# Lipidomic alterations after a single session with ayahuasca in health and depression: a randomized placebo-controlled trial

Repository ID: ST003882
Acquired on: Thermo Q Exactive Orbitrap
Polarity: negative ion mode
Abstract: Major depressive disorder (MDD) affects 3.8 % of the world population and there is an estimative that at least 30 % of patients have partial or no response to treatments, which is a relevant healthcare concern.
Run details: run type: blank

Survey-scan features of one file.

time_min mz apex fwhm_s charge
8.71 217.0128 3.5e5 28 -
8.71 297.2800 2.9e5 59 -
8.71 731.4774 2.3e5 26 -
8.71 463.3283 2.2e5 26 -
8.71 415.2336 2.2e5 14 -
8.71 466.5774 2.0e5 58 -
8.71 280.9743 1.2e5 15 -
8.71 285.2072 1.1e5 14 -
8.72 425.3644 1.6e5 9 -
8.72 457.2811 1.5e5 10 -
8.73 372.3039 3.8e5 5 -
8.73 855.5920 2.9e5 28 -
8.73 793.5691 2.8e5 8 -
8.73 717.4619 2.2e5 49 -
8.73 931.5663 1.6e5 4 -
8.73 629.3388 1.5e5 13 -
8.73 202.9969 1.3e5 4 -
8.75 515.2812 3.9e5 12 -
8.75 548.3148 3.8e5 13 -
8.75 641.2616 3.2e5 20 -
8.75 681.3017 2.3e5 8 -
8.75 327.2540 1.8e5 14 -
8.75 392.9051 1.6e5 5 -
8.75 225.1133 1.5e5 10 -
8.75 169.0169 1.5e5 15 -
8.75 387.2748 1.5e5 8 -
8.75 173.0819 1.4e5 10 -
8.75 374.3011 1.3e5 4 -
8.75 448.9969 1.2e5 9 -
8.76 465.0326 3.6e5 5 -
8.76 325.3113 3.4e5 23 -
8.76 203.0295 2.1e5 17 -
8.76 369.3014 2.0e5 15 -
8.76 411.3484 1.7e5 20 -
8.76 390.9146 1.1e5 6 -
8.77 417.3407 3.1e5 52 -
8.77 298.1565 1.9e5 58 -
8.77 271.2282 1.9e5 4 -
8.77 287.0448 1.8e5 44 -
8.77 510.3535 1.8e5 17 -
8.77 243.1600 1.5e5 16 -
8.77 116.4532 1.4e5 69 -
8.77 289.1294 1.2e5 8 -
8.77 192.1393 1.1e5 7 -
8.77 397.3313 1.0e5 4 -
8.78 242.1761 2.6e5 53 -
8.78 116.5793 1.8e5 69 -
8.78 168.0197 1.8e5 37 -
8.78 116.2039 1.7e5 52 -
8.78 408.2865 1.5e5 4 -
8.78 245.1030 1.3e5 14 -
8.78 299.1866 1.2e5 12 -
8.78 221.9992 1.2e5 5 -
8.78 229.0449 1.1e5 9 -
8.79 479.3059 2.5e5 4 -
8.79 846.6227 2.4e5 24 -
8.79 549.2945 2.0e5 7 -
8.79 300.2627 1.4e5 6 -
8.79 291.0076 1.2e5 4 -
8.79 229.1443 1.1e5 9 -
8.81 517.2658 2.1e5 7 -
8.81 209.0043 1.9e5 37 -
8.81 157.0505 1.3e5 11 -
8.81 257.2398 1.2e5 6 -
8.82 239.1288 1.8e5 14 -
8.82 257.1034 1.3e5 6 -
8.82 173.0454 1.1e5 17 -
8.82 245.9969 1.1e5 6 -
8.83 544.2310 3.2e5 14 -
8.83 625.2869 1.8e5 28 -
8.83 466.0426 1.8e5 4 -
8.84 741.2958 2.0e5 4 -
8.84 359.1710 2.0e5 33 -
8.84 532.2870 1.5e5 27 -
8.84 202.9968 1.1e5 6 -
8.86 126.9050 1.7e5 125 -
8.86 200.1737 1.6e5 20 -
8.86 217.1081 1.4e5 13 -
8.86 341.2699 1.4e5 6 -
8.86 227.1289 1.3e5 9 -
8.87 358.9457 1.7e5 21 -
8.87 766.2878 1.6e5 17 -
8.87 403.1963 1.5e5 6 -
8.88 387.0261 3.1e5 51 -
8.88 563.2747 3.0e5 25 -
8.88 274.9620 2.4e5 40 -
8.88 364.9855 1.8e5 18 -
8.88 257.1396 1.8e5 7 -
8.88 113.0608 1.8e5 7 -
8.88 267.2330 1.5e5 12 -
8.88 457.2448 1.4e5 7 -
8.88 131.0713 1.4e5 6 -
8.88 392.9048 1.4e5 11 -
8.88 625.2352 1.2e5 7 -
8.88 178.0953 1.2e5 9 -
8.89 242.2207 3.0e5 15 -
8.89 694.2481 1.9e5 21 -
8.89 375.2027 1.4e5 20 -
8.89 112.0016 1.3e5 5 -
8.89 467.2292 1.1e5 6 -
8.90 846.6222 2.6e5 21 -
8.90 253.2173 2.5e5 12 -
8.90 586.3342 2.3e5 28 -
8.90 393.1709 1.3e5 6 -
8.90 158.9889 1.3e5 9 -
8.90 336.9645 1.2e5 9 -
8.90 317.1969 1.2e5 4 -
8.92 605.2508 2.2e5 18 -
8.92 457.9981 1.8e5 6 -
8.92 529.2692 1.7e5 4 -
8.92 913.5574 1.7e5 7 -
8.92 141.0536 9.4e4 7 -
8.93 257.1032 1.6e5 12 -
8.93 178.9631 1.1e5 6 -
8.94 285.2707 2.4e5 9 -
8.94 387.2029 2.1e5 11 -
8.94 597.2181 1.9e5 19 -
8.94 199.1340 1.7e5 61 -
8.94 216.9195 1.6e5 5 -
8.94 593.5154 1.4e5 7 -
8.94 255.9491 1.2e5 7 -
8.94 390.2958 1.2e5 12 -
8.95 141.0112 3.4e5 15 -
8.95 497.3158 3.2e5 5 -
8.95 637.3056 2.4e5 21 -
8.95 519.3489 2.4e5 18 -
8.95 621.2626 2.3e5 17 -
8.95 691.3396 2.2e5 32 -
8.95 442.9795 2.1e5 4 -
8.95 588.3072 1.9e5 9 -
8.95 241.1809 1.2e5 7 -
8.96 691.5608 3.3e5 37 -
8.96 603.3062 2.7e5 35 -
8.96 331.1397 2.3e5 6 -
8.96 354.0139 2.1e5 17 -
8.96 127.0401 1.6e5 51 -
8.96 192.1395 1.6e5 6 -
8.96 156.0050 1.3e5 13 -
8.98 509.3598 3.8e5 9 -
8.98 215.0100 2.6e5 88 -
8.98 259.1553 2.0e5 45 -
8.98 686.5685 1.9e5 8 -
8.98 217.0875 1.9e5 46 -
8.98 629.3392 1.8e5 4 -
8.98 509.3155 1.5e5 4 -
8.99 137.0273 3.7e5 6 -
8.99 681.3018 2.6e5 7 -
8.99 162.0196 2.0e5 16 -
8.99 389.1819 1.9e5 7 -
8.99 318.9951 1.7e5 11 -
8.99 227.1655 1.5e5 13 -
9.00 345.1555 2.4e5 12 -
9.00 463.2933 1.9e5 7 -
9.00 116.0800 1.2e5 7 -
9.00 197.3093 1.1e5 7 -
9.01 460.3307 2.0e5 21 -
9.01 408.2865 1.9e5 15 -
9.01 465.3712 1.8e5 5 -
9.01 245.9970 1.6e5 6 -
9.01 178.1237 1.6e5 9 -
9.01 441.0183 1.4e5 16 -
9.01 745.4932 1.1e5 11 -
9.02 586.3336 2.4e5 6 -
9.02 259.1185 2.1e5 6 -
9.02 196.9943 1.9e5 7 -
9.02 466.2653 1.7e5 4 -
9.02 216.9886 1.7e5 9 -
9.02 356.9648 1.5e5 18 -
9.02 203.0295 1.5e5 9 -
9.02 285.2072 1.2e5 7 -
9.02 217.1080 1.1e5 9 -
9.04 547.2956 3.5e5 30 -
9.04 116.3283 2.9e5 65 -
9.04 621.2077 2.4e5 18 -
9.04 466.0439 2.0e5 7 -
9.04 301.0108 1.9e5 17 -
9.04 418.9139 1.6e5 7 -
9.04 361.1869 1.5e5 5 -
9.04 123.9020 1.4e5 14 -
9.04 163.0400 1.4e5 16 -
9.04 287.9117 1.2e5 4 -
9.05 412.9507 1.6e5 9 -
9.06 378.0587 1.7e5 8 -
9.06 301.1655 1.7e5 30 -
9.06 687.3097 1.4e5 9 -
9.07 202.0294 3.5e5 6 -
9.07 141.0614 1.8e5 70 -
9.07 347.1712 1.5e5 5 -
9.07 315.1812 1.5e5 9 -
9.07 567.2244 1.5e5 8 -
9.08 465.0330 3.7e5 18 1
9.08 299.1499 2.2e5 77 -
9.08 257.1395 1.9e5 7 -
9.08 317.1969 1.3e5 14 -
9.08 157.0506 1.3e5 12 -
9.08 496.3392 1.2e5 5 -
9.10 241.1446 1.7e5 27 -
9.10 269.0133 1.4e5 6 -
9.11 454.2920 3.5e5 41 -
9.11 141.0112 2.9e5 9 -
9.11 304.9642 2.6e5 28 -
9.11 340.3303 1.2e5 5 -
9.11 393.1707 1.2e5 6 -
9.11 298.2469 1.2e5 11 -
9.12 640.2657 3.5e5 34 -
9.12 793.5677 3.4e5 16 -
9.12 525.3093 2.4e5 59 -
9.12 364.9856 2.3e5 9 -
9.12 801.2628 2.2e5 10 -
9.12 411.3482 2.0e5 6 -
9.12 224.9930 2.0e5 29 -
9.12 647.5113 1.9e5 16 -
9.12 731.4777 1.8e5 5 -
9.12 767.2851 1.7e5 12 -
9.12 535.3862 1.6e5 6 -
9.12 407.2658 1.6e5 6 -
9.12 495.3176 1.6e5 5 -
9.12 585.2775 1.6e5 5 -
9.12 695.2487 1.6e5 6 -
9.12 283.1551 1.3e5 11 -
9.12 448.2912 1.0e5 5 -
9.13 693.3015 2.8e5 19 1
9.13 625.2869 2.5e5 4 -
9.13 101.0608 2.3e5 22 -
9.13 698.3291 2.2e5 30 -
9.13 343.1761 1.9e5 38 -
9.13 192.1393 1.7e5 10 -
9.13 178.0954 1.2e5 9 -
9.13 229.1082 1.1e5 9 -
9.14 144.1110 2.2e5 35 -
9.14 336.9643 1.7e5 30 -
9.16 339.3267 3.8e5 33 -
9.16 492.2466 2.5e5 16 -
9.16 201.0769 1.9e5 55 -
9.16 174.9924 1.8e5 20 -
9.16 276.9431 1.4e5 5 -
9.16 494.8989 1.3e5 14 -
9.17 510.3542 2.0e5 17 -
9.17 717.4616 1.8e5 6 -
9.17 375.2027 1.7e5 13 -
9.17 209.9689 1.4e5 7 -
9.17 171.0662 1.1e5 7 -
9.18 471.2911 3.1e5 9 -
9.18 239.1288 1.8e5 12 -
9.18 490.8725 1.6e5 6 -
9.18 169.0170 1.5e5 8 -
9.19 579.5346 2.2e5 13 -
9.19 357.1920 1.9e5 49 -
9.19 371.1707 1.5e5 10 -
9.19 787.5970 1.4e5 12 -
9.19 141.0921 1.3e5 9 -
9.19 549.2963 1.3e5 4 -
9.19 635.5627 1.2e5 5 -
9.19 496.3415 1.1e5 4 -
9.19 245.1032 1.1e5 13 -
9.19 197.3093 9.6e4 3 -
9.20 243.1602 1.3e5 12 -
9.20 747.3300 1.2e5 8 -
9.22 418.9133 1.1e5 9 -
9.23 377.0035 2.0e5 33 -
9.23 445.2674 2.0e5 5 -
9.23 200.1738 1.6e5 12 -
9.23 224.0232 1.5e5 6 -
9.23 341.1961 1.5e5 14 -
9.24 256.9460 1.6e5 27 -
9.24 141.0616 1.4e5 22 -
9.24 163.0401 1.4e5 6 -
9.24 336.9095 1.3e5 7 -
9.24 229.1445 1.2e5 7 -
9.24 196.9944 1.2e5 9 -
9.24 314.9154 1.1e5 6 -
9.24 345.1920 1.0e5 13 -
9.25 563.2813 2.1e5 14 -
9.25 285.2069 1.1e5 4 -
9.25 199.0530 9.4e4 4 -
9.26 465.0470 3.0e5 6 -
9.26 387.3299 1.6e5 23 -
9.26 548.2977 1.4e5 9 -
9.26 301.1295 1.3e5 18 -
9.26 217.0896 1.3e5 7 -
9.26 311.9015 1.1e5 9 -
9.26 153.0920 8.9e4 8 -
9.28 141.0534 1.4e5 7 -
9.28 642.5432 1.4e5 7 -
9.29 803.2630 1.7e5 13 -
9.29 535.3863 1.3e5 25 -
9.29 717.4621 1.1e5 3 -
9.29 431.0299 9.3e4 5 -
9.30 684.5974 1.7e5 9 -
9.30 113.0608 1.5e5 52 -
9.30 269.0131 1.1e5 6 -
9.30 178.0955 8.2e4 8 -
9.31 445.2583 3.0e5 10 -
9.31 203.0296 2.5e5 13 -
9.31 216.9889 1.7e5 9 -
9.31 303.1449 1.2e5 7 -
9.31 445.2435 1.1e5 19 -
9.32 639.5685 3.4e5 9 1
9.32 465.5712 2.7e5 10 -
9.32 866.5835 1.7e5 9 -
9.32 393.1711 1.6e5 10 -
9.32 411.3483 1.5e5 10 -
9.32 268.9016 1.3e5 8 -
9.32 276.9315 1.2e5 10 -
9.32 315.1812 1.1e5 6 -
9.32 118.0411 9.6e4 7 -
9.34 621.2989 3.6e5 22 -
9.34 187.0976 2.0e5 42 -
9.34 194.9888 1.4e5 14 -
9.34 178.1237 1.1e5 27 -
9.34 287.9115 1.0e5 9 -
9.34 333.1554 8.7e4 3 -
9.35 285.2074 1.5e5 10 -
9.35 694.2485 1.5e5 17 -
9.35 892.6073 1.4e5 31 -
9.35 340.3302 1.2e5 7 -
9.35 412.9503 1.2e5 4 -
9.36 517.2796 1.7e5 27 -
9.36 301.0777 1.6e5 28 -
9.36 255.1239 1.5e5 32 -
9.36 711.3036 8.8e4 5 -
9.37 516.9350 1.5e5 12 -
9.37 215.1289 1.4e5 9 -
9.37 361.0116 1.3e5 4 -
9.37 363.0428 1.2e5 16 -
9.37 126.9872 8.3e4 4 -
9.38 216.9882 1.7e5 6 -
9.38 802.2649 1.6e5 19 -
9.38 475.2545 1.2e5 4 -
9.38 336.9522 1.0e5 17 -
9.38 327.2541 1.0e5 5 -
9.38 189.0074 8.8e4 5 -
9.40 471.2909 1.9e5 14 -
9.40 283.1917 1.9e5 69 -
9.40 433.3168 1.6e5 17 -
9.41 225.1133 1.4e5 12 -
9.41 226.1450 1.3e5 15 -
9.41 369.3013 1.2e5 18 -
9.41 336.9103 1.2e5 7 -
9.41 828.2821 8.6e4 6 -
9.42 141.0113 2.8e5 10 -
9.42 495.3437 2.5e5 6 -
9.42 239.1289 1.7e5 47 -
9.42 526.3321 1.4e5 7 -
9.42 642.2629 1.4e5 6 -
9.42 224.0233 1.1e5 8 -
9.43 200.1738 1.4e5 24 -
9.43 479.3750 1.4e5 9 -
9.43 379.2520 1.4e5 12 -
9.43 604.2529 1.3e5 7 -
9.43 313.2385 1.3e5 11 -
9.43 742.2985 1.2e5 4 -
9.43 331.1764 1.1e5 10 -
9.43 364.8888 1.1e5 8 -
9.43 677.2908 1.1e5 5 -
9.44 473.3839 3.3e5 4 -
9.44 428.9155 1.4e5 9 -
9.44 229.0449 1.4e5 14 -
9.44 345.1556 1.3e5 12 -
9.44 187.1340 1.1e5 9 -
9.46 213.0157 1.4e5 6 -
9.47 344.9988 1.2e5 6 -
9.47 690.3644 9.9e4 27 -
9.48 563.2836 1.9e5 16 -
9.48 217.0895 1.8e5 9 -
9.48 157.0506 1.5e5 12 -
9.48 174.9924 1.5e5 28 -
9.48 375.1664 1.5e5 17 -
9.48 301.0107 1.2e5 10 -
9.49 217.1081 1.5e5 17 -
9.49 361.0120 1.4e5 25 -
9.49 378.9851 1.4e5 36 -
9.50 465.2633 2.1e5 10 -
9.50 215.1289 1.9e5 38 -
9.50 216.9178 1.9e5 86 -
9.50 541.3472 1.8e5 27 -
9.50 333.1555 1.6e5 5 -
9.50 487.2906 1.2e5 7 -
9.50 171.0201 1.0e5 6 -
9.50 642.5430 7.7e4 4 -
9.52 803.2626 2.2e5 9 -
9.52 537.3043 2.0e5 7 -
9.52 765.3412 1.8e5 14 -
9.52 853.5901 1.7e5 14 -
9.52 465.0458 1.6e5 9 -
9.52 134.8651 1.5e5 17 -
9.52 748.3321 1.4e5 3 -
9.52 558.3021 1.3e5 20 -
9.52 743.2951 1.3e5 7 -
9.52 268.9016 1.3e5 21 -
9.52 375.2026 1.2e5 9 -
9.52 156.0051 1.2e5 9 -
9.53 141.0114 2.7e5 15 -
9.53 123.9020 1.8e5 42 -
9.53 299.1865 1.3e5 23 -
9.53 159.1025 1.1e5 17 -
9.54 411.3480 1.2e5 5 -
9.54 777.6173 1.1e5 12 -
9.54 214.1532 8.7e4 4 -
9.55 217.0172 1.6e5 33 -
